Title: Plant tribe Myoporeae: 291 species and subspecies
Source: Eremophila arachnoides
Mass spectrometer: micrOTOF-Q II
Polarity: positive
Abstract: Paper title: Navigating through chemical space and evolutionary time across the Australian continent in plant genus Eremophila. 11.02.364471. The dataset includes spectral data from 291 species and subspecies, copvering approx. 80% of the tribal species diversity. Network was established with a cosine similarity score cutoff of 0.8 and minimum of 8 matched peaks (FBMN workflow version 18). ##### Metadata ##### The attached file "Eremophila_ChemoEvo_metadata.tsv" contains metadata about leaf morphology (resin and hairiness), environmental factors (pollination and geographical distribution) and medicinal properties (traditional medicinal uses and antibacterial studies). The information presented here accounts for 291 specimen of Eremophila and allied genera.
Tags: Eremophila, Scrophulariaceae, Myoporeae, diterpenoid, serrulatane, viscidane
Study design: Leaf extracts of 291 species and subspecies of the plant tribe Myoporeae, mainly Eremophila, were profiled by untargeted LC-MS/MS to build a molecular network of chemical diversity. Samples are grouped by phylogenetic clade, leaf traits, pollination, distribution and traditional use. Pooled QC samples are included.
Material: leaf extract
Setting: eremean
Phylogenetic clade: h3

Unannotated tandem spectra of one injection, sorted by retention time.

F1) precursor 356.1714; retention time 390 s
mz;abundance
332.1841;907
328.1920;710
177.0826;736
177.0499;999
118.0409;815

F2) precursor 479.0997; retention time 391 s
mz;abundance
319.0726;38
318.0690;240
317.0651;999
145.0501;36
127.0391;63
97.0274;39
85.0279;152

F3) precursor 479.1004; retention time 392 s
mz;abundance
318.0697;175
317.0646;999
127.0378;41
97.0279;41
85.0284;120

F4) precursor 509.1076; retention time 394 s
mz;abundance
441.7881;58
348.0829;165
347.0753;999
328.2430;48
210.1004;44
199.0403;105
199.0165;68
195.0726;40
184.0594;45
177.0521;96
163.0359;82
153.0073;41
145.0513;52
131.0512;43
107.0490;62
85.0305;52
79.0551;72

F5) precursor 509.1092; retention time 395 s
mz;abundance
358.2558;49
349.0794;63
348.0774;160
347.0776;999
329.2070;46
312.1102;45
303.0557;49
297.1485;52
199.0149;141
192.0761;57
177.0603;68
153.0348;45
153.0119;46
131.0513;52
127.0388;121
107.0509;84
97.0392;48
85.0293;86
79.0587;46

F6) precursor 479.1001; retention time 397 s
mz;abundance
318.0688;162
317.0652;999
127.0397;33
97.0283;32
85.0282;117

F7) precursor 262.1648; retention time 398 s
mz;abundance
194.1688;48
149.1142;135
148.1121;999
146.0953;75

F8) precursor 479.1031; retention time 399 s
mz;abundance
318.0691;153
317.0654;999
127.0389;36
85.0290;101

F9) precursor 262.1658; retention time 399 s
mz;abundance
149.1155;151
148.1124;999
133.0896;50
69.0694;35

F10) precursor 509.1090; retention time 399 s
mz;abundance
387.1679;34
348.0827;124
347.0752;999
178.0503;34
177.0526;106
171.1010;33
145.0490;50
127.0395;34
121.0598;33
85.0280;86

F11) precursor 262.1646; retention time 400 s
mz;abundance
149.1152;107
148.1122;999

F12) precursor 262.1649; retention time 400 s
mz;abundance
149.1151;97
148.1126;999
133.0870;32

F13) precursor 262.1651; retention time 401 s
mz;abundance
149.1158;97
148.1124;999

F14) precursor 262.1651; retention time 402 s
mz;abundance
149.1156;108
148.1128;999
69.0695;31

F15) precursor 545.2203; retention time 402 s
mz;abundance
543.2997;41
340.1014;37
339.1089;108
321.0943;76
208.1444;60
207.1402;130
178.0597;92
177.0542;999
146.0286;51
145.0265;49
119.0864;49

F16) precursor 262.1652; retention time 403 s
mz;abundance
149.1159;107
148.1125;999

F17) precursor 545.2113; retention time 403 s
mz;abundance
339.1291;104
339.0968;93
321.1038;68
207.1318;108
178.0583;198
177.0552;999
171.1375;38

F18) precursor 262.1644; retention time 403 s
mz;abundance
149.1150;100
148.1120;999

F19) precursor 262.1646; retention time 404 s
mz;abundance
149.1159;90
148.1124;999
133.0883;30

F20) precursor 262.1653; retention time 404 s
mz;abundance
149.1163;95
148.1122;999

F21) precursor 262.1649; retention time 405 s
mz;abundance
149.1163;102
148.1126;999

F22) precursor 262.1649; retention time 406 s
mz;abundance
149.1164;93
148.1123;999

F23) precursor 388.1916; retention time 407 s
mz;abundance
386.1935;618
371.1978;443
370.2083;999
342.2089;510
220.1350;484
219.1233;448
181.1316;283
181.0935;283
179.1093;324

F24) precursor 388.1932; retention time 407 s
mz;abundance
386.2203;532
371.2063;503
370.1977;999
357.7151;221
342.2054;552
326.2261;266
303.3557;214
220.1382;515
219.1283;467
204.1105;266
148.1147;302

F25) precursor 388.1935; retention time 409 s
mz;abundance
386.2162;99
371.2610;122
371.2065;152
370.2014;999
343.1998;93
342.2057;256
326.2260;74
220.1331;503
219.1256;288
151.0710;80
148.1119;84

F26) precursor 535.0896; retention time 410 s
mz;abundance
391.1560;63
288.0547;187
287.0555;999
276.1594;67
260.1291;69
206.0458;85
189.1275;65
163.0420;66
159.0332;81
148.1632;73
148.1133;88
147.0263;52
145.0508;52
127.0383;141
105.0142;58
85.0268;69

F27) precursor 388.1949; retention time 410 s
mz;abundance
386.2311;76
371.3117;73
371.2096;147
370.2018;999
343.2030;80
342.2039;198
327.2131;121
316.1678;77
286.2308;72
221.1387;123
220.2030;72
220.1329;481
219.1281;473
167.0803;78
112.1084;71

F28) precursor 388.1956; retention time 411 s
mz;abundance
386.2362;62
382.4048;65
372.1954;86
371.2058;381
370.2032;999
343.2050;74
342.2396;232
342.2004;293
220.1301;521
219.1253;308
218.1374;68
207.0751;65
191.0613;78
189.0960;69
177.0580;60
142.8363;63
111.0632;68

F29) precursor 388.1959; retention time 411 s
mz;abundance
386.2143;75
371.2102;277
370.3625;61
370.2003;999
343.2047;186
342.2101;221
269.0726;61
221.1419;155
220.1320;396
219.1246;362
207.1754;67

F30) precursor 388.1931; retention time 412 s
mz;abundance
375.9160;73
372.2240;126
371.2078;424
370.1992;999
342.1984;266
260.1294;56
236.1544;51
221.1345;129
220.1333;456
219.1262;229
208.1271;71
179.0777;61
85.0268;51

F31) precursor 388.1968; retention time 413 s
mz;abundance
373.2981;45
372.2190;55
371.2040;204
370.3353;53
370.1989;999
343.1982;53
342.2037;167
221.1410;95
220.1329;301
219.1231;338

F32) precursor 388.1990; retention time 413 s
mz;abundance
386.2303;105
372.2014;76
371.1983;215
370.2014;999
343.2007;54
342.2065;148
255.1952;50
221.1365;93
220.1346;323
219.1236;120
189.1646;57

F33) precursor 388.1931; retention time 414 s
mz;abundance
371.2708;124
371.2044;506
370.2005;999
342.2090;208
326.2177;75
317.2149;84
221.1395;87
220.1331;842
219.1236;477
218.1169;142
148.1088;87

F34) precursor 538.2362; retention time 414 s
mz;abundance
393.1423;127
392.1532;134
391.1467;521
317.0977;87
288.0606;256
263.1158;97
262.1103;263
260.1308;273
211.1414;88
177.0512;159
169.1259;98
162.0211;699
149.1188;124
148.1104;999

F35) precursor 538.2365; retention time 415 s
mz;abundance
520.3109;106
392.1581;253
391.1536;750
339.1114;133
288.0560;332
287.0529;233
263.1613;102
262.1118;455
260.1277;336
257.0644;122
245.0991;114
206.0395;116
177.0519;300
163.0778;116
163.0255;208
162.0234;754
149.1142;141
148.1144;999
127.0382;102
83.0870;118

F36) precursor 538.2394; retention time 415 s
mz;abundance
393.1436;151
391.2978;118
391.1524;642
349.1747;89
347.1525;118
342.1532;97
289.0548;139
288.0570;289
287.0950;113
262.1161;332
260.1265;428
257.0674;103
177.0562;263
163.0230;117
162.0205;999
149.1099;223
148.1147;755

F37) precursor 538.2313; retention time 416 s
mz;abundance
409.3352;121
408.1932;96
392.1500;222
391.1528;735
289.0544;119
288.0641;266
287.0564;160
262.1042;356
260.1248;345
177.0544;207
162.0228;963
149.1142;104
148.1115;999
145.0489;134
137.0669;107
105.0203;109

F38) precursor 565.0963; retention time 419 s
mz;abundance
532.4365;67
339.1060;54
319.0629;53
318.0695;193
317.0674;999
300.2105;46
231.0503;88
178.0544;61
177.0547;257
159.0288;102
145.0502;128
127.0361;131
109.0291;65
105.0222;50
85.0297;84
69.0303;46

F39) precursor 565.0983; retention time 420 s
mz;abundance
545.1518;31
541.9984;36
318.0680;154
317.0642;999
177.0525;65
159.0296;133
145.0520;97
127.0405;155
109.0277;45
105.0194;52
85.0289;52
81.0327;33

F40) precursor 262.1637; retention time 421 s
mz;abundance
174.1180;64
149.1150;138
148.1781;35
148.1141;999
133.0892;47
133.0659;47
132.0754;65
73.0664;66
73.0300;35
70.0604;45

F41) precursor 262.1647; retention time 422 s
mz;abundance
149.1146;94
148.1118;999
69.0709;30

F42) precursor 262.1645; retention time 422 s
mz;abundance
149.1154;75
148.1121;999
133.0897;48
132.0830;40
73.0284;40

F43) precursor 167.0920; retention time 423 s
mz;abundance
121.1009;174
121.0257;69
111.0801;101
105.0677;119
95.0865;85
94.0735;58
93.0688;999
91.0557;414
81.0697;78
79.0556;74
77.0380;361
65.0373;107

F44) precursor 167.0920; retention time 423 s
mz;abundance
121.1030;153
121.0306;75
111.0823;65
106.0777;59
105.0424;144
95.0819;143
94.0728;61
93.1205;74
93.0704;999
91.0527;401
83.0861;61
81.0713;139
80.0597;55
79.0542;259
77.0390;260
75.0412;52
69.0309;55
67.0497;66
65.0401;119

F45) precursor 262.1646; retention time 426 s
mz;abundance
149.1159;82
148.1123;999
133.0872;38

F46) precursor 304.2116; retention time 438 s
mz;abundance
217.7876;132
190.1275;188
148.1110;999
91.0587;139
81.0667;132

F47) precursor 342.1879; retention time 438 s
mz;abundance
333.2043;985
245.1885;826
245.1410;812
237.1260;999
163.0772;666
137.0623;852
87.0436;692
79.0523;732

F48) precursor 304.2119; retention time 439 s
mz;abundance
301.2026;122
279.6940;117
203.0919;115
148.1119;999
133.0884;111
129.0499;120
95.0799;165

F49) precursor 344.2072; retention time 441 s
mz;abundance
342.2108;999
286.1584;372
259.1615;271
247.2646;329
137.0912;298
126.0928;271
125.1000;377
93.0687;313

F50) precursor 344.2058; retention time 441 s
mz;abundance
342.2073;999
334.7010;475
245.1325;354
148.1138;836
133.1172;439
125.0984;843
119.0908;368
95.0861;432
93.0717;701

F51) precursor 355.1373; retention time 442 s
mz;abundance
325.1387;57
310.1248;42
306.1246;110
305.1135;44
294.1289;88
293.1156;75
291.0998;64
290.0882;34
278.0958;35
277.1180;49
275.1065;36
274.0979;47
273.1000;34
266.1300;43
265.1242;232
262.0969;74
261.0966;44
234.1048;40
199.0789;60
187.0754;143
176.0794;49
175.0753;239
161.0590;132
152.0793;92
151.0754;999
137.0559;42
136.0530;85
133.0641;61
